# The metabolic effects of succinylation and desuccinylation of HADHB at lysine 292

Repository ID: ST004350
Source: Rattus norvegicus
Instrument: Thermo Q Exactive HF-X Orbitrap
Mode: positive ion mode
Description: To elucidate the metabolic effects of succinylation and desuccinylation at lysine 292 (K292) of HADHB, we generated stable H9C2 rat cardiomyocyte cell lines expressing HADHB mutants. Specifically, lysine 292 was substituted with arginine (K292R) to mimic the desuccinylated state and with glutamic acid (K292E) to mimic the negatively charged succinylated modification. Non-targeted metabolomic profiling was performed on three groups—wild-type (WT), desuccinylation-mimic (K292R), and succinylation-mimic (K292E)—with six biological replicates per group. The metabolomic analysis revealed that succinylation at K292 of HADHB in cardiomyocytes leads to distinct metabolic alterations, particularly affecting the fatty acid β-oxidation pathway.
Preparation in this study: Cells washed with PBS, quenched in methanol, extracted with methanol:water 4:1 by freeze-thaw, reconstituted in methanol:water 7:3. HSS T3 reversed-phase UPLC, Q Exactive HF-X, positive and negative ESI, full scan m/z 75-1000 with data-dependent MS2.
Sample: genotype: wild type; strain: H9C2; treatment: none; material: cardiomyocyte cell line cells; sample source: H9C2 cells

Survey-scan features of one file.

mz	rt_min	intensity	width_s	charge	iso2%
618.4478	3.00	3.2e6	8	-	-
606.3715	3.00	2.5e6	5	2	-
647.0168	3.00	2.4e6	5	3	-
431.2244	3.00	1.9e6	5	-	-
475.9341	3.00	1.7e6	5	3	-
727.3584	3.00	1.6e6	4	-	-
558.2759	3.00	1.4e6	4	-	-
319.1722	3.00	9.8e5	5	-	-
823.7638	3.00	9.1e5	6	-	-
409.1839	3.01	9.6e6	6	1	9
549.5096	3.01	7.5e6	8	-	-
618.2009	3.01	6.6e6	11	-	-
617.7003	3.01	3.2e6	10	-	-
706.3655	3.01	2.8e6	10	-	-
549.1785	3.01	2.8e6	11	-	-
435.7489	3.01	2.2e6	8	2	-
453.2597	3.01	1.9e6	5	2	-
618.5721	3.01	1.6e6	10	-	-
696.6417	3.01	1.4e6	5	-	-
289.1260	3.01	1.4e6	6	-	-
113.0964	3.01	1.0e6	20	-	-
706.2250	3.03	3.6e6	11	-	-
144.1747	3.03	2.6e6	7	-	-
388.7345	3.03	2.0e6	8	-	-
419.2284	3.03	1.7e6	11	-	-
402.7218	3.03	1.7e6	3	-	-
388.9833	3.03	1.6e6	7	-	-
638.3243	3.03	1.6e6	5	-	-
493.2631	3.03	1.6e6	5	-	-
403.4888	3.03	9.8e5	11	-	-
594.8040	3.04	3.1e6	5	2	-
461.2535	3.04	1.3e6	5	-	-
757.6605	3.04	1.3e6	8	-	-
705.7929	3.04	1.3e6	17	-	-
581.2806	3.04	1.2e6	3	-	-
522.2153	3.04	1.1e6	5	-	-
638.7978	3.05	1.1e7	5	2	-
188.1280	3.05	1.4e6	8	-	-
754.4075	3.05	1.3e6	5	-	-
430.2653	3.05	1.2e6	14	-	-
823.5980	3.05	1.0e6	5	2	-
355.6921	3.07	5.1e6	8	2	-
479.2680	3.07	2.8e6	10	2	-
355.5126	3.07	2.5e6	6	3	-
493.7048	3.07	2.3e6	5	2	-
255.1204	3.07	2.3e6	5	-	-
213.1098	3.07	2.0e6	13	-	-
387.7159	3.07	1.3e6	13	-	-
519.2944	3.07	1.1e6	3	3	-
389.2316	3.07	9.0e5	7	-	-
498.4904	3.07	9.0e5	9	-	-
355.9441	3.08	4.4e6	8	-	-
572.2916	3.08	3.9e6	5	-	-
473.9226	3.08	2.4e6	8	3	-
171.0995	3.08	2.1e6	12	-	-
434.0303	3.08	2.0e6	5	-	-
564.3229	3.08	1.2e6	5	-	-
464.7550	3.08	1.1e6	7	-	-
389.1255	3.08	9.8e5	5	-	-
574.2967	3.08	9.7e5	5	-	-
421.7509	3.09	1.1e7	5	2	-
376.5511	3.09	4.9e6	5	3	-
285.6673	3.09	2.5e6	5	-	-
434.2294	3.09	1.7e6	5	-	-
620.9348	3.09	1.1e6	36	-	-
627.3077	3.09	1.1e6	3	-	-
433.8298	3.10	1.6e6	8	-	-
614.2885	3.10	1.6e6	6	2	-
354.7005	3.10	1.2e6	5	-	-
459.7408	3.10	9.8e5	5	-	-
102.0919	3.12	4.6e6	318	-	-
409.5700	3.12	1.5e6	4	3	-
387.9666	3.12	1.1e6	16	-	-
154.1226	3.12	1.1e6	7	-	-
297.6660	3.12	1.0e6	3	-	-
796.1648	3.12	9.0e5	4	-	-
219.1134	3.13	7.6e6	6	1	-
202.0864	3.13	5.1e6	6	1	-
637.8299	3.13	1.9e6	6	2	-
722.6943	3.13	1.2e6	4	-	-
283.6014	3.13	9.9e5	11	-	-
215.1261	3.14	5.7e6	11	1	-
109.0226	3.14	2.5e6	108	-	-
795.6591	3.14	2.4e6	5	-	-
795.9140	3.14	1.9e6	5	-	-
481.7676	3.14	1.5e6	5	-	-
400.2316	3.14	1.0e6	5	-	-
623.8415	3.14	9.8e5	3	-	-
402.7399	3.15	5.8e6	5	2	-
402.9913	3.15	4.3e6	5	-	-
438.7175	3.15	2.5e6	5	2	-
502.2630	3.15	2.1e6	5	2	-
424.4977	3.15	1.0e6	7	-	-
453.2083	3.17	6.7e6	5	1	11
327.7308	3.17	3.2e6	6	2	-
561.9611	3.17	2.6e6	5	3	-
289.1617	3.17	2.5e6	7	-	-
370.6772	3.17	2.4e6	5	2	-
502.5113	3.17	1.8e6	6	-	-
267.1813	3.17	1.5e6	7	-	-
